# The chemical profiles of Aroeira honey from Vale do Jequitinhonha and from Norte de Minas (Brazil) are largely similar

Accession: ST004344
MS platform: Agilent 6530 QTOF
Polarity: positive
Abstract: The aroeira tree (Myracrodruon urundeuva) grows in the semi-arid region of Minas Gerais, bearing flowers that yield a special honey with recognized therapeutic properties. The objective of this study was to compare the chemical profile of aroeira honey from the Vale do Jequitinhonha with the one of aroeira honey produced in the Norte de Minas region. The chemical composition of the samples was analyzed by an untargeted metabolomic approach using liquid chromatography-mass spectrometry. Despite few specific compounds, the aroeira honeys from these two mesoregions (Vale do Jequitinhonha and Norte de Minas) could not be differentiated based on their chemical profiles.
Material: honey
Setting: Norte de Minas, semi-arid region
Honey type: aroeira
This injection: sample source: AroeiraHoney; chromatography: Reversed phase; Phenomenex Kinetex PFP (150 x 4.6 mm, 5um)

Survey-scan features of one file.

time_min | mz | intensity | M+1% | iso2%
4.35 | 166.957 | 9.8e2 | - | -
4.36 | 149.056 | 2.0e3 | - | -
4.36 | 122.969 | 1.6e3 | - | -
4.36 | 120.907 | 1.3e3 | - | -
4.36 | 124.960 | 1.2e3 | - | -
4.37 | 141.959 | 1.3e3 | - | -
4.38 | 216.124 | 1.0e3 | - | -
4.39 | 229.156 | 1.9e3 | - | -
4.39 | 213.185 | 1.1e3 | - | -
4.41 | 152.979 | 1.1e3 | - | -
4.41 | 282.137 | 1.0e3 | - | -
4.41 | 392.286 | 1.1e3 | - | -
4.42 | 174.992 | 1.7e3 | - | -
4.42 | 308.114 | 9.9e2 | - | -
4.43 | 273.095 | 2.7e3 | - | -
4.44 | 219.049 | 1.4e3 | - | -
4.44 | 254.997 | 1.1e3 | - | -
4.45 | 122.097 | 2.3e3 | - | -
4.45 | 315.157 | 1.7e3 | - | -
4.45 | 273.184 | 1.5e3 | - | -
4.46 | 924.015 | 1.1e3 | - | -
4.46 | 255.269 | 1.4e3 | - | -
4.47 | 122.056 | 1.0e3 | - | -
4.48 | 140.958 | 1.9e3 | - | -
4.48 | 419.317 | 1.2e3 | - | -
4.49 | 109.102 | 1.3e3 | - | -
4.49 | 102.945 | 1.1e3 | - | -
4.51 | 157.009 | 1.1e3 | - | -
4.51 | 198.931 | 1.1e3 | - | -
4.51 | 186.970 | 1.0e3 | - | -
4.51 | 391.285 | 3.4e3 | - | -
4.52 | 141.003 | 1.0e3 | - | -
4.52 | 371.316 | 9.8e2 | - | -
4.53 | 175.920 | 1.0e3 | - | -
4.55 | 229.155 | 3.2e3 | - | -
4.55 | 402.360 | 1.0e3 | - | -
4.58 | 179.072 | 1.2e3 | - | -
4.59 | 315.160 | 1.1e3 | - | -
4.60 | 441.803 | 1.3e3 | 39 | -
4.60 | 126.968 | 1.2e3 | - | -
4.61 | 142.906 | 1.1e3 | - | -
4.62 | 158.995 | 1.0e3 | - | -
4.62 | 137.966 | 1.4e3 | - | -
4.62 | 134.941 | 1.2e3 | - | -
4.62 | 255.268 | 1.0e3 | - | -
4.62 | 115.930 | 1.0e3 | - | -
4.62 | 114.949 | 9.9e2 | - | -
4.63 | 230.140 | 1.6e3 | - | -
4.64 | 234.149 | 1.2e3 | - | -
4.65 | 170.997 | 1.2e3 | - | -
4.66 | 124.041 | 1.1e3 | - | -
4.66 | 258.137 | 1.0e3 | - | -
4.68 | 316.996 | 1.1e3 | - | -
4.68 | 141.004 | 9.9e2 | - | -
4.68 | 204.057 | 9.7e2 | - | -
4.68 | 329.172 | 1.5e3 | - | -
4.68 | 107.050 | 1.0e3 | - | -
4.69 | 109.944 | 1.9e3 | - | -
4.69 | 301.196 | 1.1e3 | - | -
4.69 | 124.992 | 1.1e3 | - | -
4.69 | 125.927 | 1.1e3 | - | -
4.70 | 122.968 | 1.9e3 | - | -
4.72 | 232.134 | 2.6e3 | - | -
4.72 | 152.981 | 1.4e3 | - | -
4.72 | 134.943 | 1.3e3 | - | -
4.72 | 216.120 | 1.0e3 | - | -
4.72 | 114.950 | 9.9e2 | - | -
4.73 | 180.975 | 9.8e2 | - | -
4.75 | 152.903 | 2.2e3 | - | -
4.75 | 110.010 | 1.7e3 | - | -
4.77 | 111.042 | 1.1e3 | - | -
4.78 | 280.118 | 2.3e3 | - | -
4.78 | 278.149 | 9.9e2 | - | -
4.79 | 144.103 | 1.2e3 | - | -
4.80 | 134.894 | 2.0e3 | - | -
4.81 | 328.130 | 2.0e3 | - | -
4.81 | 248.151 | 9.7e2 | - | -
4.82 | 113.964 | 2.6e3 | - | -
4.82 | 366.116 | 2.3e3 | 30 | -
4.82 | 198.930 | 1.2e3 | - | -
4.84 | 237.088 | 3.2e3 | - | -
4.84 | 230.140 | 2.5e3 | - | -
4.84 | 295.160 | 1.5e3 | - | -
4.84 | 122.070 | 9.5e2 | - | -
4.84 | 308.114 | 4.1e3 | - | -
4.84 | 298.129 | 1.6e3 | - | -
4.84 | 382.143 | 1.1e3 | - | -
4.85 | 219.046 | 1.4e3 | - | -
4.85 | 128.050 | 1.1e3 | - | -
4.86 | 141.001 | 1.1e3 | - | -
4.86 | 129.054 | 9.6e2 | - | -
4.87 | 193.930 | 1.2e3 | - | -
4.88 | 148.040 | 1.2e3 | - | -
4.89 | 109.945 | 2.1e3 | - | -
4.89 | 122.965 | 2.1e3 | - | -
4.89 | 140.986 | 1.0e3 | - | -
4.89 | 245.076 | 1.0e3 | - | -
4.89 | 261.043 | 9.9e2 | - | -
4.89 | 122.097 | 3.3e3 | - | -
4.89 | 279.159 | 1.9e3 | - | -
4.89 | 309.120 | 1.1e3 | - | -
4.89 | 325.270 | 1.1e3 | - | -
4.89 | 109.101 | 9.8e2 | - | -
4.90 | 121.030 | 3.6e3 | - | -
4.90 | 329.173 | 2.0e3 | - | -
4.90 | 298.127 | 1.2e3 | - | -
4.90 | 255.268 | 1.0e3 | - | -
4.91 | 167.036 | 1.5e3 | - | -
4.91 | 441.295 | 9.7e2 | 38 | -
4.92 | 315.157 | 2.2e3 | - | -
4.93 | 265.023 | 1.5e3 | - | -
4.93 | 273.184 | 1.4e3 | - | -
4.93 | 216.123 | 1.1e3 | - | -
4.93 | 154.978 | 9.7e2 | - | -
4.94 | 128.951 | 3.9e3 | - | -
4.94 | 132.102 | 2.2e3 | - | -
4.94 | 295.162 | 1.2e3 | - | -
4.94 | 170.996 | 1.1e3 | - | -
4.95 | 156.922 | 9.9e2 | - | -
4.96 | 119.086 | 1.2e3 | - | -
4.96 | 298.131 | 1.1e3 | - | -
4.97 | 137.964 | 1.4e3 | - | -
4.97 | 270.969 | 9.7e2 | - | -
4.97 | 138.085 | 9.5e2 | - | -
4.98 | 300.145 | 2.6e3 | - | -
4.98 | 128.071 | 1.7e3 | - | -
4.98 | 204.062 | 1.1e3 | - | -
4.98 | 248.152 | 1.1e3 | - | -
4.99 | 282.134 | 3.4e3 | 25 | -
4.99 | 366.116 | 2.7e3 | - | -
4.99 | 365.106 | 2.0e3 | - | -
4.99 | 278.149 | 9.6e2 | - | -
5.00 | 137.060 | 3.9e3 | - | -
5.00 | 118.065 | 2.9e3 | - | -
5.00 | 220.029 | 2.2e3 | 19 | -
5.00 | 103.054 | 2.2e3 | - | -
5.00 | 126.950 | 1.3e3 | - | -
5.00 | 183.085 | 1.3e3 | - | -
5.00 | 309.123 | 1.1e3 | - | -
5.00 | 329.085 | 4.2e3 | 21 | -
5.00 | 108.080 | 1.1e3 | - | -
5.00 | 243.942 | 9.9e2 | - | -
5.01 | 107.049 | 3.3e3 | - | -
5.01 | 166.960 | 1.8e3 | - | -
5.01 | 437.161 | 1.1e3 | - | -
5.02 | 109.065 | 2.1e3 | - | -
5.02 | 232.145 | 2.1e3 | - | -
5.03 | 230.139 | 2.0e3 | - | -
5.03 | 122.025 | 1.7e3 | - | -
5.05 | 236.149 | 1.0e3 | - | -
5.06 | 122.966 | 2.2e3 | - | -
5.06 | 126.968 | 1.3e3 | - | -
5.07 | 122.097 | 2.6e3 | - | -
5.07 | 109.945 | 2.3e3 | - | -
5.07 | 179.071 | 1.8e3 | - | -
5.07 | 107.071 | 1.1e3 | - | -
5.07 | 125.929 | 1.0e3 | - | -
5.07 | 392.290 | 1.0e3 | - | -
5.07 | 124.962 | 1.0e3 | - | -
5.09 | 273.095 | 3.8e3 | - | -
5.09 | 229.155 | 3.2e3 | - | -
5.10 | 250.165 | 1.4e3 | - | -
5.11 | 127.072 | 1.6e3 | - | -
5.11 | 248.149 | 1.4e3 | - | -
5.11 | 126.949 | 1.1e3 | - | -
5.11 | 194.118 | 1.1e3 | - | -
5.12 | 265.023 | 1.3e3 | - | -
5.13 | 234.150 | 1.1e3 | - | -
5.14 | 152.980 | 1.4e3 | - | -
5.14 | 295.164 | 1.3e3 | - | -
5.15 | 339.127 | 1.8e3 | - | -
5.15 | 157.009 | 1.0e3 | - | -
5.15 | 142.906 | 1.0e3 | - | -
5.16 | 258.134 | 2.4e3 | - | -
5.17 | 295.159 | 1.2e3 | - | -
5.17 | 325.270 | 1.2e3 | - | -
5.17 | 158.997 | 1.0e3 | - | -
5.17 | 141.957 | 1.0e3 | - | -
5.18 | 393.298 | 3.7e3 | 26 | -
5.18 | 161.061 | 2.4e3 | - | -
5.18 | 109.944 | 2.1e3 | - | -
5.18 | 122.967 | 1.8e3 | - | -
5.18 | 419.317 | 1.2e3 | - | -
5.18 | 163.040 | 1.1e3 | - | -
5.19 | 122.096 | 3.1e3 | - | -
5.19 | 425.218 | 1.1e3 | - | -
5.19 | 140.986 | 9.9e2 | - | -
5.19 | 271.259 | 9.7e2 | - | -
5.20 | 297.240 | 2.6e3 | - | -
5.20 | 129.055 | 1.2e3 | - | -
5.20 | 119.051 | 1.1e3 | - | -
5.21 | 232.136 | 2.9e3 | - | -
5.21 | 254.996 | 1.0e3 | - | -
5.22 | 273.221 | 1.2e3 | - | -
5.22 | 412.217 | 1.2e3 | - | -
5.22 | 143.034 | 1.2e3 | - | -
5.22 | 392.285 | 1.1e3 | - | -
5.22 | 341.266 | 1.0e3 | - | -
5.22 | 488.176 | 9.7e2 | - | -
5.22 | 271.205 | 1.1e3 | - | -
